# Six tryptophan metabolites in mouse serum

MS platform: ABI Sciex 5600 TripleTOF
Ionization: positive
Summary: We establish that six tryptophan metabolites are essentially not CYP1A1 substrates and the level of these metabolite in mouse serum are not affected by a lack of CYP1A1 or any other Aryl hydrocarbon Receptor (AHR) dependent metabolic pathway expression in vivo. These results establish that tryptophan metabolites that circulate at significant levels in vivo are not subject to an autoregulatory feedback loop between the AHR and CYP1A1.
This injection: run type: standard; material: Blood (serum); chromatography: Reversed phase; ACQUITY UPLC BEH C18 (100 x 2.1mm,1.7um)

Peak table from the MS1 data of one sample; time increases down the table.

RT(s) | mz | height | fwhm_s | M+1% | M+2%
839 | 815.562 | 2.2e3 | 31 | - | -
839 | 803.596 | 1.8e3 | 69 | - | -
839 | 885.502 | 1.5e3 | 33 | - | -
839 | 884.492 | 1.4e3 | 50 | - | -
839 | 823.593 | 1.4e3 | 45 | - | -
839 | 898.568 | 1.3e3 | 31 | - | -
841 | 785.588 | 9.3e4 | 114 | - | -
841 | 823.539 | 2.6e3 | 14 | - | -
841 | 575.505 | 2.1e3 | 55 | - | -
841 | 813.540 | 1.9e3 | 59 | - | -
841 | 784.471 | 1.7e3 | 19 | - | -
841 | 804.065 | 1.6e3 | 17 | - | -
841 | 738.505 | 1.4e3 | 102 | 44 | -
841 | 786.020 | 1.4e3 | 24 | - | -
841 | 419.253 | 1.3e3 | 12 | - | -
841 | 363.167 | 1.3e3 | 12 | - | -
844 | 783.640 | 1.6e3 | 43 | - | -
844 | 864.516 | 1.4e3 | 17 | - | -
844 | 873.546 | 1.3e3 | 19 | - | -
846 | 783.065 | 1.9e3 | 50 | - | -
846 | 421.255 | 1.9e3 | 17 | - | -
846 | 852.599 | 1.7e3 | 36 | - | -
846 | 768.455 | 1.5e3 | 14 | - | -
846 | 799.594 | 1.4e3 | 57 | - | -
846 | 803.048 | 1.3e3 | 59 | 134 | -
848 | 751.546 | 4.0e3 | 88 | - | -
848 | 794.566 | 3.9e3 | 67 | - | -
848 | 825.051 | 1.9e3 | 21 | - | -
848 | 851.572 | 1.6e3 | 26 | - | -
848 | 810.535 | 1.5e3 | 38 | - | -
851 | 804.551 | 2.8e4 | 131 | 51 | -
851 | 749.530 | 4.8e3 | 97 | - | -
851 | 419.749 | 3.5e3 | 109 | - | -
851 | 365.136 | 2.5e3 | 12 | - | -
851 | 886.502 | 1.6e3 | 33 | - | -
851 | 780.099 | 1.6e3 | 17 | - | -
853 | 756.553 | 1.9e4 | 83 | 57 | -
853 | 355.224 | 6.0e3 | 7 | - | -
853 | 801.569 | 2.5e3 | 40 | - | -
853 | 277.180 | 2.5e3 | 14 | - | -
853 | 724.522 | 1.6e3 | 17 | - | -
853 | 357.302 | 1.4e3 | 78 | - | -
853 | 781.078 | 1.4e3 | 33 | - | -
853 | 664.418 | 1.4e3 | 50 | - | -
855 | 731.606 | 4.1e3 | 83 | - | -
858 | 750.542 | 8.7e3 | 100 | - | -
858 | 876.597 | 1.7e3 | 31 | - | -
858 | 888.551 | 1.6e3 | 21 | - | -
858 | 906.571 | 1.3e3 | 26 | - | -
858 | 821.530 | 1.3e3 | 33 | - | -
860 | 335.125 | 1.2e4 | 7 | - | -
860 | 748.528 | 1.1e4 | 76 | - | -
860 | 313.143 | 8.9e3 | 7 | - | -
860 | 716.522 | 6.7e3 | 86 | 45 | 21
860 | 780.076 | 2.2e3 | 59 | - | -
860 | 962.559 | 1.4e3 | 48 | - | -
860 | 806.057 | 1.4e3 | 31 | - | -
863 | 313.236 | 2.0e3 | 10 | - | -
863 | 772.537 | 1.5e3 | 24 | - | -
865 | 399.251 | 6.5e4 | 7 | - | -
865 | 401.257 | 2.5e3 | 7 | - | -
865 | 826.591 | 2.0e3 | 55 | - | -
867 | 793.590 | 3.1e3 | 43 | - | -
870 | 504.344 | 3.9e3 | 135 | - | -
870 | 824.560 | 2.7e3 | 26 | - | -
870 | 802.593 | 2.4e3 | 173 | - | -
870 | 678.437 | 1.6e3 | 43 | - | -
870 | 855.567 | 1.4e3 | 31 | - | -
870 | 836.548 | 1.4e3 | 19 | 70 | -
870 | 774.593 | 1.3e3 | 24 | - | -
872 | 859.599 | 2.2e3 | 105 | - | -
872 | 851.580 | 1.7e3 | 40 | - | -
872 | 783.078 | 1.5e3 | 31 | - | -
874 | 767.543 | 1.9e3 | 52 | - | -
877 | 469.185 | 3.1e3 | 7 | - | -
879 | 858.592 | 3.9e3 | 138 | - | -
879 | 371.102 | 3.2e3 | 12 | - | -
879 | 813.047 | 1.5e3 | 31 | - | -
879 | 866.573 | 1.5e3 | 38 | - | -
882 | 752.554 | 2.1e3 | 105 | - | -
882 | 874.557 | 2.0e3 | 36 | - | -
882 | 838.558 | 1.3e3 | 48 | - | -
884 | 872.557 | 1.4e3 | 21 | - | -
886 | 822.552 | 1.8e3 | 55 | - | -
886 | 848.549 | 1.7e3 | 62 | - | -
886 | 753.582 | 1.5e3 | 31 | 47 | -
893 | 824.568 | 2.1e3 | 21 | - | -
896 | 428.788 | 1.3e3 | 126 | - | -
901 | 795.594 | 2.7e3 | 19 | - | -
903 | 284.295 | 3.4e3 | 14 | 25 | -
903 | 840.570 | 3.1e3 | 105 | - | -
905 | 766.540 | 3.8e3 | 107 | - | -
905 | 812.541 | 3.3e3 | 83 | - | -
905 | 836.548 | 1.4e3 | 14 | - | -
910 | 423.770 | 1.4e3 | 126 | - | -
912 | 742.540 | 3.4e3 | 24 | - | -
912 | 436.777 | 2.1e3 | 169 | - | -
915 | 837.609 | 4.2e3 | 185 | - | -
915 | 813.546 | 1.6e3 | 76 | - | -
915 | 608.392 | 1.5e3 | 19 | 38 | -
917 | 857.585 | 8.6e3 | 119 | - | -
917 | 800.578 | 4.5e3 | 100 | - | -
917 | 824.553 | 2.0e3 | 17 | - | -
920 | 808.584 | 6.4e4 | 200 | 50 | -
920 | 506.360 | 3.0e3 | 126 | - | -
922 | 830.566 | 1.1e4 | 169 | 53 | -
922 | 826.595 | 2.4e3 | 164 | 41 | -
922 | 795.607 | 2.0e3 | 14 | - | -
922 | 716.557 | 1.6e3 | 43 | 50 | -
924 | 852.603 | 1.3e3 | 83 | - | -
927 | 445.763 | 1.6e3 | 140 | - | -
929 | 854.566 | 4.5e3 | 159 | - | -
929 | 794.568 | 4.0e3 | 29 | - | -
929 | 823.560 | 1.9e3 | 43 | - | -
929 | 846.544 | 1.4e3 | 100 | - | -
929 | 437.279 | 1.4e3 | 112 | - | -
931 | 856.582 | 1.5e4 | 116 | - | -
934 | 802.547 | 1.4e3 | 38 | 58 | -
936 | 798.564 | 2.8e3 | 14 | - | -
936 | 824.577 | 1.8e3 | 24 | - | -
936 | 632.277 | 1.8e3 | 145 | - | -
939 | 834.600 | 1.0e5 | 192 | - | -
939 | 828.553 | 2.7e3 | 152 | 62 | -
941 | 743.543 | 1.4e3 | 95 | - | -
946 | 835.604 | 8.3e4 | 154 | 21 | -
946 | 468.389 | 1.9e3 | 14 | 45 | -
948 | 429.319 | 3.2e3 | 14 | 28 | -
948 | 424.362 | 2.5e3 | 14 | 41 | -
950 | 740.522 | 4.4e3 | 119 | - | -
950 | 814.561 | 2.1e3 | 138 | - | -
950 | 380.337 | 1.7e3 | 17 | - | -
950 | 385.292 | 1.7e3 | 12 | - | -
950 | 817.569 | 1.5e3 | 21 | - | -
950 | 747.580 | 1.3e3 | 19 | - | -
950 | 783.077 | 1.3e3 | 21 | - | -
953 | 783.634 | 1.7e3 | 19 | - | -
953 | 852.593 | 1.6e3 | 59 | - | -
955 | 811.037 | 1.4e3 | 31 | 74 | -
958 | 122.096 | 2.1e3 | 387 | - | -
960 | 838.512 | 1.5e3 | 17 | - | -
962 | 840.518 | 1.4e3 | 33 | - | -
965 | 851.586 | 2.8e3 | 19 | - | -
965 | 822.550 | 2.0e3 | 21 | - | -
965 | 842.574 | 1.7e3 | 121 | - | -
967 | 766.571 | 6.2e3 | 83 | - | -
967 | 799.544 | 2.3e3 | 71 | 74 | -
969 | 742.540 | 4.5e3 | 50 | - | -
969 | 599.503 | 1.3e3 | 19 | - | -
972 | 744.589 | 9.1e3 | 143 | 49 | -
972 | 502.329 | 2.5e3 | 59 | - | -
972 | 876.578 | 1.3e3 | 17 | - | -
974 | 774.589 | 4.2e3 | 48 | - | -
977 | 770.571 | 3.5e3 | 17 | - | -
977 | 824.569 | 2.5e3 | 36 | - | -
977 | 741.525 | 2.2e3 | 107 | - | -
977 | 780.060 | 1.8e3 | 31 | 60 | -
977 | 882.487 | 1.3e3 | 26 | - | -
979 | 816.576 | 3.0e3 | 45 | - | -
979 | 339.182 | 2.8e3 | 166 | - | -
979 | 768.550 | 2.4e3 | 86 | - | -
979 | 841.577 | 1.6e3 | 43 | - | -
979 | 863.507 | 1.3e3 | 26 | - | -
981 | 790.562 | 1.1e4 | 45 | 60 | -
981 | 784.074 | 1.7e3 | 31 | - | -
984 | 842.566 | 2.4e3 | 29 | - | -
984 | 906.569 | 1.9e3 | 52 | - | -
986 | 770.582 | 4.6e3 | 14 | - | -
986 | 776.568 | 2.8e3 | 45 | - | -
986 | 862.508 | 1.3e3 | 119 | - | -
988 | 848.569 | 2.8e3 | 29 | - | -
988 | 824.544 | 1.8e3 | 31 | - | -
988 | 872.566 | 1.7e3 | 31 | - | -
991 | 768.588 | 1.0e4 | 131 | - | -
991 | 435.770 | 1.4e3 | 52 | - | -
991 | 806.062 | 1.3e3 | 12 | - | -
993 | 855.569 | 3.0e3 | 128 | - | -
993 | 767.540 | 2.3e3 | 36 | - | -
993 | 341.178 | 1.6e3 | 71 | - | -
996 | 771.609 | 2.1e3 | 19 | - | -
996 | 400.771 | 1.8e3 | 43 | - | -
998 | 795.572 | 2.1e3 | 76 | - | -
998 | 759.159 | 1.4e3 | 17 | 34 | -
1000 | 747.571 | 2.6e3 | 45 | - | -
1000 | 802.550 | 1.4e3 | 45 | - | -
1003 | 769.591 | 6.2e3 | 88 | - | -
1003 | 840.567 | 3.0e3 | 19 | - | -
1003 | 779.554 | 1.9e3 | 29 | - | -
1003 | 892.592 | 1.4e3 | 71 | - | -
1005 | 720.557 | 2.6e3 | 19 | - | -
1005 | 798.550 | 2.4e3 | 24 | - | -
1005 | 706.535 | 1.8e3 | 24 | - | -
1007 | 794.601 | 1.1e4 | 74 | - | -
1007 | 791.052 | 3.0e3 | 24 | - | -
1007 | 852.609 | 2.3e3 | 33 | 35 | -
1007 | 782.068 | 2.3e3 | 33 | - | -
1007 | 775.572 | 2.2e3 | 52 | - | -
1007 | 777.568 | 2.0e3 | 55 | - | -
1007 | 795.060 | 1.8e3 | 40 | - | -
1007 | 815.566 | 1.8e3 | 40 | 58 | -
1007 | 846.550 | 1.5e3 | 24 | - | -
